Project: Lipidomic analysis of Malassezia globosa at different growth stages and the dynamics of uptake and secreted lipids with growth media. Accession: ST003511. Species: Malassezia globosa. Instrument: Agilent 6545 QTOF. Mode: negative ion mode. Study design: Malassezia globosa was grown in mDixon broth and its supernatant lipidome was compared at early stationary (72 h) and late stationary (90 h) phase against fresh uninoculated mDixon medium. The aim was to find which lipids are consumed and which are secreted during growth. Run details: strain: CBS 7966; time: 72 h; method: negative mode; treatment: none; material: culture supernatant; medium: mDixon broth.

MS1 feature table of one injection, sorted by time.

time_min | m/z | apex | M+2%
4.25 | 677.550 | 1.3e3 | -
4.25 | 499.114 | 9.9e2 | -
4.25 | 406.259 | 1.2e3 | -
4.26 | 401.267 | 1.5e3 | -
4.27 | 134.877 | 1.1e3 | -
4.30 | 359.280 | 1.5e3 | -
4.34 | 132.019 | 9.5e2 | -
4.35 | 104.997 | 1.2e3 | -
4.36 | 220.027 | 1.8e3 | -
4.36 | 247.025 | 1.0e3 | -
4.36 | 103.002 | 1.0e3 | -
4.37 | 403.308 | 1.6e3 | -
4.37 | 156.015 | 9.3e2 | -
4.37 | 115.921 | 9.8e2 | -
4.38 | 569.301 | 1.1e3 | -
4.39 | 447.334 | 1.5e3 | -
4.40 | 223.797 | 1.8e3 | -
4.40 | 225.795 | 1.2e3 | -
4.44 | 157.871 | 1.5e3 | -
4.44 | 160.008 | 1.0e3 | -
4.44 | 249.021 | 1.4e3 | -
4.45 | 121.041 | 1.0e3 | -
4.48 | 272.232 | 1.1e3 | -
4.49 | 293.180 | 1.0e3 | -
4.52 | 105.017 | 1.1e3 | -
4.53 | 220.029 | 1.1e3 | -
4.57 | 221.024 | 9.9e2 | -
4.60 | 174.024 | 1.3e3 | -
4.61 | 246.027 | 1.4e3 | -
4.62 | 186.007 | 1.2e3 | -
4.63 | 107.025 | 1.3e3 | -
4.63 | 247.025 | 1.2e3 | -
4.63 | 369.246 | 1.0e3 | -
4.64 | 130.041 | 9.7e2 | -
4.66 | 137.016 | 9.9e2 | -
4.69 | 248.024 | 1.8e3 | -
4.77 | 247.022 | 9.2e2 | -
4.78 | 167.836 | 1.7e3 | -
4.81 | 130.000 | 9.7e2 | -
4.83 | 109.041 | 1.4e3 | -
4.83 | 221.024 | 1.2e3 | -
4.84 | 255.234 | 1.0e3 | -
4.86 | 155.874 | 1.2e3 | -
4.86 | 190.019 | 9.8e2 | -
4.87 | 187.003 | 1.4e3 | -
4.88 | 106.041 | 1.0e3 | -
4.90 | 176.020 | 1.3e3 | -
4.90 | 113.003 | 9.7e2 | -
4.92 | 104.997 | 1.1e3 | -
4.92 | 174.006 | 1.1e3 | -
4.94 | 311.170 | 2.3e3 | -
4.95 | 109.041 | 1.6e3 | -
4.96 | 220.026 | 1.0e3 | -
4.96 | 225.796 | 1.0e3 | -
4.97 | 326.189 | 9.3e2 | -
4.97 | 838.585 | 1.2e3 | -
4.98 | 174.828 | 1.4e3 | -
4.99 | 217.036 | 9.8e2 | -
5.01 | 414.303 | 1.1e3 | -
5.01 | 119.025 | 1.2e3 | -
5.09 | 221.024 | 9.6e2 | -
5.14 | 838.586 | 1.1e3 | -
5.16 | 247.025 | 1.1e3 | -
5.18 | 147.009 | 1.3e3 | -
5.18 | 232.013 | 1.3e3 | -
5.21 | 107.025 | 1.4e3 | -
5.22 | 109.041 | 1.6e3 | -
5.22 | 130.000 | 1.2e3 | -
5.23 | 116.025 | 1.9e3 | -
5.24 | 248.024 | 1.5e3 | -
5.25 | 190.020 | 1.1e3 | -
5.27 | 247.023 | 1.0e3 | -
5.27 | 221.024 | 9.5e2 | -
5.28 | 301.218 | 2.4e3 | -
5.30 | 146.012 | 9.7e2 | -
5.32 | 175.021 | 1.5e3 | -
5.34 | 104.021 | 1.0e3 | -
5.36 | 231.013 | 9.4e2 | -
5.37 | 221.024 | 1.2e3 | -
5.38 | 155.874 | 1.5e3 | -
5.42 | 255.233 | 9.6e2 | -
5.44 | 218.031 | 1.6e3 | -
5.44 | 232.013 | 1.1e3 | -
5.46 | 161.003 | 1.3e3 | -
5.48 | 180.923 | 9.3e2 | -
5.49 | 103.002 | 1.1e3 | -
5.51 | 105.017 | 1.5e3 | -
5.54 | 187.003 | 1.5e3 | -
5.55 | 191.016 | 1.0e3 | -
5.57 | 245.030 | 1.0e3 | -
5.58 | 217.035 | 1.0e3 | -
5.59 | 109.040 | 1.4e3 | -
5.59 | 247.026 | 1.1e3 | -
5.59 | 263.035 | 1.1e3 | -
5.61 | 146.012 | 1.2e3 | -
5.62 | 129.021 | 1.2e3 | -
5.64 | 176.020 | 1.1e3 | -
5.69 | 186.007 | 1.1e3 | -
5.73 | 220.027 | 1.2e3 | -
5.73 | 983.992 | 9.9e2 | -
5.74 | 119.026 | 1.2e3 | -
5.75 | 247.024 | 1.2e3 | -
5.77 | 133.010 | 2.2e3 | -
5.77 | 245.030 | 9.4e2 | -
5.77 | 221.801 | 9.6e2 | -
5.77 | 227.202 | 9.4e2 | -
5.78 | 219.029 | 1.8e3 | -
5.78 | 233.009 | 1.6e3 | -
5.79 | 146.012 | 1.0e3 | -
5.80 | 231.012 | 9.3e2 | -
5.83 | 113.003 | 1.1e3 | -
5.83 | 191.015 | 1.1e3 | -
5.84 | 155.874 | 1.3e3 | -
5.88 | 116.025 | 1.2e3 | -
5.88 | 225.795 | 1.1e3 | -
5.90 | 246.026 | 1.5e3 | -
5.90 | 425.264 | 1.1e3 | -
5.92 | 177.017 | 1.4e3 | -
5.92 | 149.004 | 9.7e2 | -
5.92 | 384.296 | 1.1e3 | -
5.93 | 408.275 | 1.5e3 | -
5.93 | 104.998 | 1.2e3 | -
5.95 | 105.017 | 1.5e3 | -
5.95 | 247.025 | 1.2e3 | -
5.97 | 116.026 | 1.5e3 | -
5.99 | 167.836 | 1.6e3 | -
6.00 | 263.036 | 9.7e2 | -
6.02 | 403.308 | 9.3e2 | -
6.04 | 187.004 | 2.1e3 | -
6.04 | 225.795 | 9.8e2 | -
6.05 | 156.014 | 1.1e3 | -
6.10 | 109.041 | 1.3e3 | -
6.11 | 165.979 | 9.7e2 | -
6.20 | 103.002 | 1.1e3 | -
6.22 | 221.024 | 1.1e3 | -
6.23 | 174.025 | 1.2e3 | -
6.23 | 246.027 | 1.3e3 | -
6.23 | 253.218 | 1.2e3 | -
6.23 | 173.029 | 1.0e3 | -
6.24 | 201.023 | 2.1e3 | -
6.25 | 219.029 | 1.3e3 | -
6.25 | 369.265 | 9.5e2 | -
6.25 | 343.268 | 1.2e3 | -
6.25 | 112.007 | 1.1e3 | -
6.25 | 370.265 | 9.5e2 | -
6.26 | 414.273 | 2.1e3 | -
6.26 | 429.267 | 1.7e3 | -
6.26 | 248.025 | 1.6e3 | -
6.26 | 174.007 | 1.6e3 | -
6.26 | 456.283 | 1.5e3 | -
6.26 | 372.265 | 1.2e3 | -
6.26 | 384.262 | 1.0e3 | -
6.27 | 607.515 | 2.2e3 | -
6.27 | 415.270 | 2.1e3 | -
6.27 | 385.260 | 1.7e3 | -
6.27 | 457.279 | 1.5e3 | -
6.27 | 428.270 | 1.2e3 | -
6.27 | 387.276 | 1.1e3 | -
6.28 | 371.263 | 2.1e3 | -
6.28 | 146.012 | 9.5e2 | -
6.29 | 249.021 | 1.7e3 | -
6.30 | 284.268 | 9.8e2 | -
6.31 | 247.024 | 1.6e3 | -
6.31 | 175.003 | 2.1e3 | -
6.31 | 161.004 | 1.0e3 | -
6.34 | 147.009 | 1.6e3 | -
6.34 | 1036.995 | 9.7e2 | -
6.35 | 822.589 | 1.2e3 | -
6.35 | 103.002 | 1.1e3 | -
6.35 | 232.013 | 1.6e3 | -
6.36 | 231.012 | 9.4e2 | -
6.36 | 380.318 | 1.2e3 | -
6.36 | 218.929 | 9.8e2 | -
6.39 | 133.009 | 1.9e3 | -
6.41 | 428.318 | 9.5e2 | -
6.42 | 429.268 | 1.4e3 | -
6.42 | 165.040 | 9.4e2 | -
6.43 | 139.007 | 1.4e3 | -
6.43 | 423.295 | 1.2e3 | -
6.43 | 421.228 | 1.1e3 | -
6.43 | 207.010 | 9.3e2 | -
6.43 | 115.921 | 1.5e3 | -
6.43 | 409.280 | 1.3e3 | -
6.43 | 312.171 | 1.2e3 | -
6.43 | 489.280 | 9.9e2 | -
6.44 | 239.060 | 2.4e3 | -
6.44 | 223.028 | 1.4e3 | -
6.44 | 395.265 | 1.2e3 | -
6.44 | 293.178 | 1.8e3 | -
6.45 | 417.323 | 1.1e3 | -
6.46 | 119.025 | 1.5e3 | -
6.49 | 822.590 | 1.2e3 | -
6.51 | 172.830 | 1.9e3 | -
6.51 | 354.303 | 1.9e3 | -
6.52 | 174.024 | 1.3e3 | -
6.52 | 206.015 | 1.1e3 | -
6.53 | 186.007 | 1.6e3 | -
6.54 | 168.836 | 2.0e3 | -
6.54 | 246.027 | 1.5e3 | -
6.54 | 113.003 | 1.3e3 | -
